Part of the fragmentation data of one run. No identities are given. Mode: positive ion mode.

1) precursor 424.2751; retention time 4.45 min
MZ <- c(114.0641, 293.2068, 275.1964, 294.2102, 311.2166, 151.1086, 155.1034, 163.1089, 165.1241, 223.1293, 211.1304, 139.1091, 424.2731, 193.1198, 247.2031, 115.0674, 149.0943, 181.1195)
abundance <- c(100, 77, 20, 17, 13, 12, 10, 10, 10, 9, 9, 8, 8, 6, 6, 6, 5, 5)

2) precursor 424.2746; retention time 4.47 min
MZ <- c(114.0641, 293.2066, 275.1959, 155.1033, 294.2112, 151.1093, 424.2758, 139.1101, 165.1241, 311.2162, 223.1280, 109.0987, 211.1302, 163.1081, 115.0660, 181.1196, 291.1887, 145.0988)
abundance <- c(100, 65, 19, 14, 14, 13, 13, 11, 10, 9, 8, 7, 7, 7, 6, 6, 6, 5)

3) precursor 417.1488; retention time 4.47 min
MZ <- c(191.0668, 181.0463, 167.0677, 163.0723, 173.0564, 131.0463, 148.0494, 161.0572, 192.0716, 168.0711, 107.0472, 153.0503, 133.0617, 182.0488, 137.0568, 193.0807, 123.0777, 145.0614)
abundance <- c(100, 98, 78, 28, 18, 18, 14, 14, 12, 11, 10, 10, 9, 8, 7, 7, 7, 7)

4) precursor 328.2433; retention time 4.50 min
MZ <- c(144.1351, 266.2443, 123.0777, 130.1206, 81.0689, 105.0689, 95.0840, 125.0935, 131.0827, 159.1136, 107.0847, 248.2334, 147.0777, 121.0980, 161.0938, 109.0990, 151.0729, 119.0823)
abundance <- c(100, 88, 55, 36, 35, 33, 32, 28, 27, 27, 27, 26, 26, 26, 25, 24, 24, 23)

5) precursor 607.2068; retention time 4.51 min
MZ <- c(607.2069, 410.1277, 605.1921, 408.1127, 411.1327, 349.1933, 351.2092, 378.1032, 395.1077, 251.1584, 409.1165, 393.0890, 191.0671, 577.1917, 428.1362, 315.1520, 167.0687, 390.1061)
abundance <- c(100, 49, 44, 16, 12, 8, 7, 5, 4, 4, 4, 4, 4, 3, 2, 2, 2, 2)

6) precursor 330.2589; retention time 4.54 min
MZ <- c(184.1296, 144.1357, 166.1196, 121.0993, 133.0990, 93.0679, 109.0987, 147.0777, 202.1403, 147.1150, 107.0836, 105.0677, 95.0835, 81.0695, 200.1611, 185.1314, 167.0668, 161.1304)
abundance <- c(100, 52, 42, 30, 27, 25, 25, 22, 22, 19, 18, 17, 16, 16, 13, 13, 13, 13)

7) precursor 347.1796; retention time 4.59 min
MZ <- c(347.1775, 301.1759, 121.0995, 255.1703, 107.0847, 283.1631, 171.1142, 133.0978, 175.1112, 345.1648, 267.1713, 289.1721, 163.0701, 123.0776, 173.1290, 105.0679, 147.1136, 95.0481)
abundance <- c(100, 72, 54, 54, 51, 48, 48, 46, 39, 38, 35, 34, 33, 31, 30, 30, 29, 29)

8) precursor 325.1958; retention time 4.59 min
MZ <- c(264.2274, 265.2321, 95.0836, 123.0784, 291.1896, 107.0839, 119.0828, 145.0984, 135.0769, 173.1292, 147.0780, 151.0732, 149.0935, 133.1015, 147.1150, 133.0640, 99.0779, 259.1635)
abundance <- c(100, 27, 26, 24, 22, 22, 21, 21, 19, 19, 19, 19, 17, 17, 16, 15, 15, 15)

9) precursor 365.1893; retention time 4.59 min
MZ <- c(365.1870, 167.0673, 363.1740, 121.0999, 255.1710, 257.1850, 159.1134, 303.1898, 161.1290, 283.1646, 285.1804, 131.0822, 175.1065, 109.0994, 133.0998, 203.1024, 137.0923, 143.0817)
abundance <- c(100, 75, 36, 32, 31, 24, 19, 19, 19, 18, 17, 16, 15, 15, 15, 15, 14, 14)

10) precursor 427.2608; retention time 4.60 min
MZ <- c(427.2608, 425.2419, 114.0641, 424.2763, 425.2817, 139.1086, 137.0574, 293.2068, 150.0640, 167.0664, 407.2838, 377.1054, 140.1405, 151.0726, 395.1181, 147.0409, 109.0993, 149.0586)
abundance <- c(100, 14, 9, 4, 4, 4, 3, 3, 3, 3, 3, 2, 2, 2, 2, 2, 2, 2)

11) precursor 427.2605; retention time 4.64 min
MZ <- c(427.2606, 425.2460, 114.0642, 149.0567, 95.0838, 269.1292, 109.0986, 167.0653, 293.2045, 151.1100, 137.0566, 151.0716, 140.1399, 424.2353, 145.0996, 424.2796, 245.1314, 365.1963)
abundance <- c(100, 22, 10, 4, 3, 3, 3, 3, 3, 2, 2, 2, 2, 2, 2, 2, 2, 2)

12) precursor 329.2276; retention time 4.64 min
MZ <- c(109.1001, 170.1144, 95.0845, 123.0780, 133.0987, 137.0571, 93.0682, 81.0689, 107.0838, 121.0989, 105.0676, 171.1134, 153.0885, 188.1240, 135.1136, 145.0983, 109.0623, 147.0772)
abundance <- c(100, 71, 69, 51, 48, 46, 41, 39, 39, 34, 31, 30, 30, 29, 28, 27, 27, 25)

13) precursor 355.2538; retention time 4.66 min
MZ <- c(140.1409, 126.1252, 353.2232, 294.2390, 198.1448, 169.1304, 163.1077, 194.1519, 93.0669, 212.1597, 180.1356, 121.0995, 159.1143, 131.0849, 107.0841, 79.0523, 355.2499, 295.2372)
abundance <- c(100, 99, 67, 63, 45, 40, 32, 30, 26, 25, 24, 23, 22, 21, 20, 19, 19, 19)

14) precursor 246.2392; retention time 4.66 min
MZ <- c(246.2385, 228.2300, 88.0750, 106.0838, 244.1998, 131.0814, 145.0641, 157.0880, 177.0655, 91.0526, 155.0865, 184.2008, 202.2118)
abundance <- c(100, 18, 16, 10, 10, 9, 7, 5, 5, 5, 5, 5, 5)

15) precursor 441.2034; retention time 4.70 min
MZ <- c(441.2030, 267.1172, 197.0751, 253.0992, 439.2239, 211.0899, 231.1190, 154.1197, 171.0991, 439.2644, 125.0917, 245.1353, 189.1072, 237.1043, 229.1421, 157.0847, 114.0641, 167.0665)
abundance <- c(100, 17, 11, 11, 9, 8, 7, 7, 6, 6, 6, 5, 4, 4, 4, 4, 3, 3)

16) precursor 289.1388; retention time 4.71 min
MZ <- c(161.0566, 187.0717, 173.0564, 145.0615, 162.0598, 133.0618, 159.0774, 105.0676, 147.0774, 188.0744, 121.0260, 243.1333, 147.0410, 272.1990, 174.0608, 289.1387, 131.0832, 225.1216)
abundance <- c(100, 34, 28, 10, 7, 5, 5, 5, 5, 5, 4, 3, 3, 3, 3, 3, 3, 2)

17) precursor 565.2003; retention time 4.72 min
MZ <- c(167.0674, 337.1019, 191.0665, 133.0260, 181.0463, 329.0960, 369.1276, 338.1061, 563.3432, 137.0571, 565.1999, 165.0517, 173.0564, 168.0704, 192.0705, 151.0721, 203.0679, 163.0720)
abundance <- c(100, 51, 37, 32, 25, 24, 21, 18, 18, 18, 15, 15, 14, 13, 10, 10, 9, 9)

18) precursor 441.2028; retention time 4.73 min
MZ <- c(441.2035, 154.1205, 439.2253, 109.0984, 438.2772, 237.1087, 171.0979, 197.0753, 121.0632, 133.0959, 253.1403, 439.2663, 123.0396, 253.1016, 211.0903, 107.0846, 235.1270, 139.0711)
abundance <- c(100, 14, 11, 7, 7, 7, 7, 7, 7, 6, 6, 6, 6, 5, 5, 5, 5, 5)

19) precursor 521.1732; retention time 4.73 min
MZ <- c(383.1435, 121.0262, 368.1195, 384.1450, 229.0832, 291.0962, 351.1173, 167.0677, 353.0976, 337.1027, 231.0972, 323.1219, 319.0930, 308.0974, 519.2913, 352.1244, 263.1027, 201.0866)
abundance <- c(100, 56, 34, 24, 21, 20, 17, 16, 16, 16, 13, 11, 11, 11, 10, 10, 9, 9)

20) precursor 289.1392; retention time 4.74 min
MZ <- c(161.0571, 187.0717, 173.0565, 272.1974, 105.0692, 147.0775, 121.0995, 123.0783, 131.0822, 145.0975, 159.0786, 107.0844, 173.1298, 135.0785, 244.2018, 197.1148, 147.1110, 91.0503)
abundance <- c(100, 39, 33, 21, 19, 16, 15, 14, 12, 10, 10, 10, 9, 9, 9, 8, 8, 8)

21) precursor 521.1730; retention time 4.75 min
MZ <- c(383.1430, 121.0262, 368.1190, 384.1495, 291.0965, 519.2895, 353.1006, 167.0675, 229.0817, 519.3253, 337.1023, 263.1034, 231.0963, 319.0913, 351.1211, 352.1273, 137.0566, 323.1217)
abundance <- c(100, 65, 35, 24, 22, 21, 20, 19, 18, 17, 17, 13, 13, 12, 12, 10, 10, 10)

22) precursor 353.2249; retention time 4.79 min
MZ <- c(353.2242, 351.2081, 294.2378, 229.0706, 315.1911, 269.1029, 335.2146, 211.0608, 334.1707, 333.1996, 247.0819, 269.1863, 305.2032, 333.1687, 159.1133, 145.0983, 133.0974, 317.2138)
abundance <- c(100, 12, 7, 3, 3, 2, 2, 2, 2, 2, 2, 2, 2, 1, 1, 1, 1, 1)

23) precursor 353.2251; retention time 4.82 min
MZ <- c(353.2243, 294.2383, 351.2081, 295.2423, 140.1397, 333.1699, 107.0848, 126.1248, 177.1223, 276.2220, 194.1500, 191.1145, 229.0706, 195.0940, 95.0844, 212.1619, 119.0827, 149.1302)
abundance <- c(100, 37, 13, 7, 6, 3, 3, 3, 3, 2, 2, 2, 2, 2, 2, 2, 2, 2)

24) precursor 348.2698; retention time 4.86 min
MZ <- c(329.1700, 201.0879, 330.1733, 227.1034, 109.0987, 155.1044, 283.1658, 202.0902, 213.0875, 173.1262, 119.0849, 187.1082, 145.0975, 228.1036, 121.0986, 125.0939, 285.1823, 93.0679)
abundance <- c(100, 84, 32, 27, 24, 21, 15, 14, 13, 8, 8, 8, 8, 7, 7, 7, 6, 6)

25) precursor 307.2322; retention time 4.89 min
MZ <- c(307.2331, 138.1249, 136.0732, 305.1643, 289.2185, 124.1089, 291.2389, 176.1419, 107.0839, 147.0766, 159.1159, 123.0768, 109.0629, 135.0764, 109.1004, 121.0982, 93.0704, 154.0840)
abundance <- c(100, 38, 10, 8, 8, 6, 6, 6, 5, 5, 5, 4, 4, 4, 4, 4, 4, 4)

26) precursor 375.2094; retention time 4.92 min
MZ <- c(375.2083, 373.1931, 357.2030, 353.1391, 355.1798, 303.1620, 297.1793, 149.0923, 371.1469, 123.0768, 107.0829, 121.0982, 315.1919, 109.0993, 253.1907, 271.2007, 125.0945, 335.1286)
abundance <- c(100, 55, 39, 15, 13, 13, 12, 11, 10, 10, 9, 9, 9, 8, 8, 7, 7, 6)

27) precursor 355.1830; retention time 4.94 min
MZ <- c(337.1720, 355.1828, 353.1677, 353.2248, 167.1152, 196.1312, 338.1743, 145.0990, 107.0844, 186.1810, 131.0842, 297.1789, 335.2276, 317.2109, 135.1155, 109.0978, 105.0685, 216.1527)
abundance <- c(100, 54, 49, 34, 22, 18, 17, 14, 11, 11, 10, 10, 9, 9, 9, 9, 9, 9)

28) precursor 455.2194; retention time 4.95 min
MZ <- c(455.2176, 267.1159, 211.0905, 245.1341, 171.0975, 125.0940, 452.3284, 453.2339, 268.1194, 297.1779, 369.1298, 453.2716, 213.0858, 107.0833, 140.0641, 97.0994, 313.1738, 133.0600)
abundance <- c(100, 20, 18, 10, 6, 4, 3, 3, 3, 3, 3, 3, 3, 2, 2, 2, 2, 2)

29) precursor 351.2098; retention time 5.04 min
MZ <- c(351.2097, 349.1925, 319.0910, 276.0727, 273.0883, 320.1001, 304.0658, 289.0826, 290.0853, 107.0844, 315.2012, 231.0747, 121.0982, 145.0991, 291.0993, 185.1279, 301.0804, 305.0749)
abundance <- c(100, 73, 52, 25, 22, 20, 18, 16, 14, 12, 12, 11, 11, 11, 11, 11, 10, 10)

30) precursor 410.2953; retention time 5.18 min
MZ <- c(114.0641, 410.2963, 295.2235, 115.0663, 392.2853, 408.2408, 93.0690, 277.2159, 123.0801, 408.2733, 179.1417, 133.0978, 95.0842, 333.1688, 121.0980, 407.2345, 109.1009, 140.0666)
abundance <- c(100, 13, 11, 6, 5, 4, 4, 4, 3, 3, 3, 3, 3, 2, 2, 2, 2, 2)

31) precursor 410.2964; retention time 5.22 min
MZ <- c(114.0641, 391.3273, 410.2966, 295.2231, 115.0677, 392.3297, 179.1399, 408.2359, 392.2800, 165.1352, 393.2894, 221.1973, 254.1471, 109.0997, 147.1140, 133.0987, 277.2136, 369.1913)
abundance <- c(100, 24, 23, 13, 9, 7, 7, 7, 6, 6, 5, 5, 4, 4, 4, 3, 3, 3)

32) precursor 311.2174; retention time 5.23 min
MZ <- c(147.0773, 141.1255, 107.0833, 109.1000, 91.0523, 105.0681, 155.1032, 81.0686, 95.0837, 119.0836, 93.0691, 133.0991, 107.0470, 79.0530, 163.1083, 119.0468, 161.0917, 147.1143)
abundance <- c(100, 38, 30, 27, 24, 22, 22, 20, 19, 19, 18, 17, 15, 14, 13, 13, 12, 12)

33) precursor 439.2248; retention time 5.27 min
MZ <- c(439.2242, 267.1165, 437.2459, 436.2687, 437.3275, 195.0956, 211.0894, 125.0942, 191.1008, 95.0840, 229.1402, 285.1292, 109.0994, 123.0797, 193.0789, 227.1217, 105.0667, 209.0764)
abundance <- c(100, 12, 12, 10, 7, 7, 6, 5, 5, 5, 4, 4, 4, 4, 4, 4, 3, 3)

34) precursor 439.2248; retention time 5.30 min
MZ <- c(439.2248, 436.2707, 125.0936, 211.0885, 437.2480, 437.2125, 251.1228, 292.2266, 163.0709, 146.0905, 285.1232, 351.1782, 111.0770, 227.0533, 179.0673, 295.2231, 436.3297, 133.0967)
abundance <- c(100, 10, 7, 6, 6, 6, 6, 5, 5, 5, 5, 5, 4, 4, 4, 4, 4, 3)

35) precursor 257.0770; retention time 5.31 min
MZ <- c(153.0156, 131.0470, 103.0526, 257.0770, 154.0195, 173.0566, 132.0504)
abundance <- c(100, 25, 15, 14, 5, 3, 2)

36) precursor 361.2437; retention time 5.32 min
MZ <- c(255.2062, 301.2113, 147.1141, 193.1204, 302.2158, 173.1296, 133.0983, 199.1453, 161.1295, 179.1033, 159.1143, 359.1766, 256.2081, 105.0666, 167.0668, 185.1285, 123.1143, 145.0992)
abundance <- c(100, 97, 54, 26, 20, 17, 17, 16, 15, 14, 14, 13, 13, 12, 12, 11, 11, 10)

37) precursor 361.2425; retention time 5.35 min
MZ <- c(255.2070, 301.2119, 256.2103, 302.2152, 133.0985, 283.2012, 199.1451, 173.1295, 147.1141, 109.0993, 161.1296, 135.1143, 193.1184, 143.0827, 159.1140, 201.1596, 121.0990, 213.1611)
abundance <- c(100, 79, 21, 13, 13, 12, 11, 11, 10, 9, 8, 5, 5, 5, 5, 5, 4, 4)

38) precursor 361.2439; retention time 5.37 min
MZ <- c(255.2069, 301.2115, 256.2098, 133.0987, 302.2153, 199.1452, 283.2008, 147.1143, 173.1292, 159.1139, 161.1287, 135.1143, 109.0997, 240.1841, 121.0998, 193.1186, 245.1504, 201.1598)
abundance <- c(100, 66, 19, 13, 13, 12, 11, 11, 9, 8, 8, 6, 6, 5, 5, 4, 4, 4)

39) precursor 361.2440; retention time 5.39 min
MZ <- c(255.2071, 301.2115, 256.2103, 147.1146, 133.0991, 283.2008, 199.1454, 302.2138, 109.0993, 173.1295, 161.1303, 121.0979, 159.1142, 143.0825, 185.1290, 201.1595, 145.0980, 135.1143)
abundance <- c(100, 67, 16, 13, 13, 12, 12, 10, 10, 9, 9, 7, 6, 6, 6, 6, 5, 5)

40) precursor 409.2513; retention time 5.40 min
MZ <- c(409.2499, 114.0641, 407.2314, 389.3078, 269.1314, 351.1826, 95.0832, 115.0691, 181.0792, 333.1967, 237.1432, 133.1005, 406.2976, 259.2084, 267.1206, 407.2689, 123.0413, 269.1758)
abundance <- c(100, 22, 7, 5, 4, 2, 2, 2, 2, 2, 2, 2, 2, 2, 2, 2, 1, 1)

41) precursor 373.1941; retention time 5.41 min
MZ <- c(373.1954, 371.1844, 155.1040, 109.1004, 105.0684, 133.0986, 149.0931, 161.1290, 166.1456, 181.0801, 191.1056, 137.0950, 269.1852, 105.0319, 81.0665, 107.0832, 123.0793, 159.0782)
abundance <- c(100, 26, 15, 13, 13, 11, 11, 10, 10, 9, 9, 9, 8, 8, 8, 8, 7, 7)

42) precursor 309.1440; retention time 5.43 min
MZ <- c(236.1521, 145.0984, 251.1763, 162.0644, 221.1304, 235.0720, 147.0413, 195.1147, 181.0976, 207.0763, 133.0616, 117.0675, 237.1579, 131.0826, 91.0537, 105.0681, 107.0837, 180.1359)
abundance <- c(100, 51, 38, 36, 30, 28, 27, 27, 21, 20, 19, 18, 18, 17, 17, 16, 16, 14)

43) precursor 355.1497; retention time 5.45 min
MZ <- c(297.1079, 243.0977, 355.1490, 211.0720, 285.1080, 298.1122, 244.1005, 229.0814, 337.1714, 212.0785, 257.0768, 253.0843, 267.0967, 228.0741, 299.1228, 235.0707, 169.1305, 353.2245)
abundance <- c(100, 83, 32, 19, 18, 15, 12, 11, 11, 11, 11, 10, 10, 10, 9, 8, 8, 8)

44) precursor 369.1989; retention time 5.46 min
MZ <- c(369.1968, 109.0988, 229.1393, 107.0832, 277.2126, 93.0677, 95.0849, 123.0392, 111.0782, 161.1297, 123.0796, 149.1304, 155.1052, 121.0976, 171.1167, 221.1163, 133.0988, 163.1114)
abundance <- c(100, 35, 25, 22, 20, 17, 15, 14, 12, 12, 12, 11, 11, 10, 10, 10, 10, 10)

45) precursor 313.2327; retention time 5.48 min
MZ <- c(149.0931, 109.1003, 159.1143, 121.0985, 171.1141, 107.0829, 163.1091, 173.1311, 145.0979, 131.0824, 119.0835, 147.1132, 93.0687, 95.0835, 185.1285, 135.1142, 211.1429, 105.0677)
abundance <- c(100, 31, 29, 27, 21, 20, 17, 17, 17, 17, 16, 16, 16, 15, 15, 15, 14, 14)

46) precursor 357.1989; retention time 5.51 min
MZ <- c(357.1982, 243.0976, 295.2211, 297.1086, 140.1396, 355.1809, 154.1198, 109.0986, 133.0983, 121.0987, 107.0844, 277.2148, 95.0844, 298.1129, 149.1323, 319.2339, 355.1477, 151.1123)
abundance <- c(100, 39, 38, 26, 25, 24, 19, 17, 17, 17, 15, 12, 10, 10, 10, 10, 9, 9)

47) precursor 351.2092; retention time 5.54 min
MZ <- c(351.2106, 349.1950, 107.0835, 133.0995, 199.1445, 131.0826, 277.2135, 105.0664, 157.0990, 109.0993, 151.1094, 159.1130, 165.0881, 147.1148, 161.0901, 197.1305, 171.1152, 287.2001)
abundance <- c(100, 39, 15, 15, 14, 13, 12, 12, 12, 11, 11, 11, 10, 10, 9, 9, 9, 8)

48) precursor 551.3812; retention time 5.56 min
MZ <- c(469.3029, 470.3060, 339.2272, 481.3047, 340.2302, 471.3106, 549.3695, 482.3076, 171.1142, 551.3743, 549.2975, 253.1912, 455.2894, 548.3582, 211.1436, 183.1132)
abundance <- c(100, 39, 27, 13, 8, 7, 6, 5, 4, 4, 4, 3, 2, 2, 2, 2)

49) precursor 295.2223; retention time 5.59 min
MZ <- c(145.0984, 131.0838, 121.0980, 105.0673, 169.0978, 93.0680, 197.1289, 95.0838, 91.0529, 284.1721, 81.0684, 151.1089, 147.1142, 107.0837, 109.0988, 119.0840, 183.1141, 159.1141)
abundance <- c(100, 11, 10, 9, 9, 8, 8, 7, 7, 7, 6, 6, 6, 6, 6, 6, 5, 5)

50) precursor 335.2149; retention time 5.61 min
MZ <- c(335.2127, 333.1995, 269.1864, 131.0838, 171.1145, 199.1434, 147.1145, 161.1284, 105.0679, 159.1118, 173.1284, 175.1466, 109.0989, 271.2023, 121.0996, 133.0991, 201.1592, 213.1227)
abundance <- c(100, 55, 30, 29, 28, 25, 25, 23, 22, 22, 22, 21, 21, 20, 20, 19, 17, 16)

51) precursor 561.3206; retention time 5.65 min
MZ <- c(125.0942, 559.3069, 227.1255, 171.0992, 355.2051, 213.1102, 157.0826, 373.2156, 189.1083, 153.0863, 543.3148, 401.2128, 245.1407, 111.0799, 179.1008, 97.0988, 140.1037, 558.3099)
abundance <- c(100, 77, 77, 68, 52, 51, 49, 42, 40, 39, 36, 35, 34, 32, 28, 27, 27, 26)

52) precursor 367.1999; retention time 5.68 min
MZ <- c(119.0837, 161.1295, 163.0732, 91.0531, 155.1039, 365.2238, 107.0824, 365.1944, 123.0800, 277.2118, 131.0851, 175.1089, 229.1415, 121.0995, 109.0985, 133.1006, 177.0880, 365.3102)
abundance <- c(100, 39, 39, 38, 37, 36, 36, 36, 35, 33, 32, 32, 32, 31, 31, 30, 30, 30)

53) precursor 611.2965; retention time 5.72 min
MZ <- c(611.2965, 423.1922, 437.2100, 211.0906, 227.1239, 424.1954, 609.3148, 609.3467, 438.2105, 335.2135, 297.1396, 197.0752, 213.1083, 329.2056, 608.3044, 333.2009, 401.2126, 249.1070)
abundance <- c(100, 23, 11, 8, 6, 6, 5, 4, 4, 3, 3, 3, 2, 2, 2, 2, 2, 2)

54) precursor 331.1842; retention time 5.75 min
MZ <- c(109.0996, 95.0841, 331.1868, 93.0685, 107.0836, 133.0996, 121.0987, 81.0696, 131.0834, 119.0813, 123.0776, 105.0674, 151.1100, 135.0778, 145.0983, 171.1116, 91.0520, 165.1223)
abundance <- c(100, 89, 71, 64, 56, 52, 46, 45, 35, 34, 34, 34, 30, 29, 29, 28, 27, 26)

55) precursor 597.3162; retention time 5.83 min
MZ <- c(597.3173, 595.3376, 409.2125, 437.2097, 211.0911, 410.2182, 227.1237, 311.1943, 289.2100, 387.2325, 125.0934, 335.2141, 171.0995, 594.3268, 438.2099, 183.0958, 249.1071, 123.0399)
abundance <- c(100, 36, 25, 9, 9, 7, 5, 5, 4, 4, 4, 4, 3, 3, 3, 3, 2, 2)

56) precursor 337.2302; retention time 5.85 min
MZ <- c(337.2293, 335.2126, 107.0845, 294.2361, 81.0677, 133.0979, 109.1003, 119.0824, 147.1159, 179.0673, 91.0521, 121.0989, 161.1308, 171.0790, 161.0902, 123.0405, 163.1080, 177.1253)
abundance <- c(100, 19, 5, 4, 4, 3, 3, 3, 3, 3, 3, 2, 2, 2, 2, 2, 2, 2)

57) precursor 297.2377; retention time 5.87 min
MZ <- c(255.2070, 147.1143, 133.0990, 240.1846, 145.0979, 121.0986, 161.1294, 199.1449, 119.0832, 105.0678, 109.0994, 212.1520, 131.0833, 93.0682, 157.0988, 173.1293, 171.1119, 201.1590)
abundance <- c(100, 39, 38, 35, 33, 28, 27, 26, 26, 25, 23, 23, 22, 20, 20, 20, 19, 18)

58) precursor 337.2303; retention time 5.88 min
MZ <- c(335.2133, 337.2292, 294.2384, 107.0832, 131.0829, 93.0688, 276.2273, 121.0613, 135.1128, 145.1003, 199.1408, 143.0876, 107.0479, 195.0939, 163.1097, 149.0933, 165.0889, 292.2136)
abundance <- c(100, 75, 8, 6, 6, 6, 5, 5, 5, 5, 5, 4, 4, 4, 4, 4, 4, 3)

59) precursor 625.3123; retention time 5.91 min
MZ <- c(622.0210, 625.3112, 623.0247, 539.9991, 437.2099, 477.9831, 211.0907, 558.0111, 393.9652, 475.9867, 335.2151, 438.2112, 455.9816, 227.1243, 540.9996, 413.9704, 415.9683)
abundance <- c(100, 36, 26, 14, 12, 6, 4, 4, 4, 3, 3, 3, 3, 2, 2, 2, 2)

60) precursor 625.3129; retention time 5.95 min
MZ <- c(622.0211, 623.0249, 539.9995, 477.9839, 558.0103, 625.3158, 393.9651, 455.9826, 541.0024, 475.9891)
abundance <- c(100, 26, 13, 5, 4, 4, 3, 3, 2, 2)

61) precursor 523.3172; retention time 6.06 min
MZ <- c(521.3004, 523.3167, 211.0915, 333.2004, 335.2142, 520.3132, 293.2025, 336.2133, 317.2055, 209.1129, 151.1082, 193.1192, 133.0987, 351.2080, 167.1035, 135.1150, 123.0398, 81.0695)
abundance <- c(100, 71, 15, 14, 14, 6, 6, 5, 4, 4, 4, 4, 4, 3, 3, 3, 3, 3)

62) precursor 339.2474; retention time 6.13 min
MZ <- c(321.1777, 339.2475, 337.2296, 322.1833, 109.1000, 321.2480, 278.2388, 296.2547, 293.2542, 93.0710, 154.1188, 145.1000, 95.0816, 133.0993, 123.0782, 123.0401, 107.0852, 279.2471)
abundance <- c(100, 24, 21, 15, 12, 12, 7, 7, 6, 6, 6, 6, 5, 5, 5, 5, 5, 5)

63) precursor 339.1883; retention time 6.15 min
MZ <- c(321.1777, 339.1877, 322.1802, 321.2484, 337.2320, 278.2451, 323.1876, 105.0677, 135.1134, 137.0941, 109.0996)
abundance <- c(100, 78, 15, 8, 3, 3, 3, 3, 3, 2, 2)

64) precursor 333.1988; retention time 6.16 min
MZ <- c(201.1604, 159.1134, 145.0980, 333.1984, 131.0830, 109.0990, 121.0993, 119.0835, 331.1862, 199.1443, 163.0721, 253.1897, 157.0980, 271.2021, 107.0833, 173.1277, 243.2078, 147.1140)
abundance <- c(100, 54, 47, 47, 44, 34, 30, 30, 25, 24, 23, 22, 21, 20, 19, 19, 17, 16)

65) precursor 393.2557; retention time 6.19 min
MZ <- c(393.2560, 391.2396, 223.0880, 233.1135, 105.0692, 95.0480, 126.0963, 335.2510, 371.1994, 317.2034, 123.1144, 137.0933, 197.1270, 125.0950, 137.1283, 165.0886, 187.1456, 361.1769)
abundance <- c(100, 39, 3, 2, 2, 2, 2, 2, 2, 2, 2, 2, 2, 2, 2, 2, 2, 2)

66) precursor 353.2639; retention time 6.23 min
MZ <- c(261.2166, 121.0991, 93.0695, 107.0837, 95.0839, 135.1146, 149.1310, 81.0688, 173.1299, 163.1449, 79.0528, 131.0840, 91.0525, 109.0995, 145.0970, 243.2076, 161.1293, 105.0668)
abundance <- c(100, 73, 68, 62, 58, 49, 46, 44, 42, 39, 39, 36, 35, 34, 31, 30, 30, 29)

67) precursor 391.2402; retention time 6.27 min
MZ <- c(391.2396, 389.2260, 389.2553, 135.1129, 165.0880, 349.1649, 105.0670, 149.1279, 109.0966, 196.0577, 389.1888, 223.0934, 333.1983, 160.1159, 221.1060, 389.3196, 95.0829, 261.1028)
abundance <- c(100, 7, 4, 3, 3, 3, 3, 3, 3, 2, 2, 2, 2, 2, 2, 2, 2, 2)

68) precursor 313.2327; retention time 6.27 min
MZ <- c(187.1085, 199.1083, 213.1237, 171.0774, 227.1393, 188.1120, 145.0623, 147.0780, 157.0621, 209.1287, 131.0832, 269.1858, 293.2071, 173.0930, 129.0671, 117.0678, 251.1755, 159.1145)
abundance <- c(100, 15, 14, 12, 8, 8, 7, 7, 6, 5, 5, 5, 5, 4, 3, 2, 2, 2)

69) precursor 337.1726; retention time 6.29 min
MZ <- c(337.1721, 296.2537, 321.2494, 335.2145, 278.2444, 182.1507, 187.1078, 261.2192, 260.2321, 188.1110, 168.1705, 95.0838, 297.2578, 304.2226, 121.0991, 322.2504, 135.1156, 109.0980)
abundance <- c(100, 28, 20, 19, 19, 13, 8, 6, 5, 4, 3, 3, 3, 3, 3, 3, 3, 3)

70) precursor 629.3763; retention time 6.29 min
MZ <- c(315.1908, 187.1084, 316.1941, 269.1860, 188.1117, 317.1979)
abundance <- c(100, 25, 23, 4, 4, 3)

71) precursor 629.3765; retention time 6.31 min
MZ <- c(315.1909, 187.1086, 316.1943, 317.2031, 269.1860, 188.1121)
abundance <- c(100, 27, 22, 7, 5, 4)

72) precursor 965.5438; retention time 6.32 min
MZ <- c(337.1726, 333.1990, 338.1759, 337.2295, 334.2019, 339.1853, 335.2111)
abundance <- c(100, 26, 22, 8, 8, 7, 3)

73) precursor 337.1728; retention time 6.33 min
MZ <- c(337.1731, 335.2159, 278.2444, 321.2501, 296.2531, 128.1398, 123.0780, 137.0925, 168.1715, 119.0845, 187.1084, 318.2031, 165.1259, 149.0933, 107.0821, 187.1470, 81.0693, 105.0684)
abundance <- c(100, 15, 12, 8, 8, 5, 4, 3, 3, 3, 3, 3, 3, 3, 3, 3, 3, 2)

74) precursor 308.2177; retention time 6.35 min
MZ <- c(164.1041, 192.1348, 293.2067, 290.2081, 165.1059, 193.1385, 138.1253, 125.0938, 262.2115, 97.0994, 135.0791, 178.1196, 107.0841, 93.0685, 122.0572, 83.0856, 79.0544, 176.1400)
abundance <- c(100, 60, 19, 16, 9, 8, 5, 5, 5, 4, 4, 3, 3, 3, 3, 3, 2, 2)

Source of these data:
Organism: Mus musculus
Acquired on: maXis
Preparation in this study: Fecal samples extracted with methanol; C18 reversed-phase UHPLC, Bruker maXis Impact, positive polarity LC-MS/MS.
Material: feces
Extract: methanol
Method: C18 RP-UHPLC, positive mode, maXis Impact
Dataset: SEED Mouse Fecal
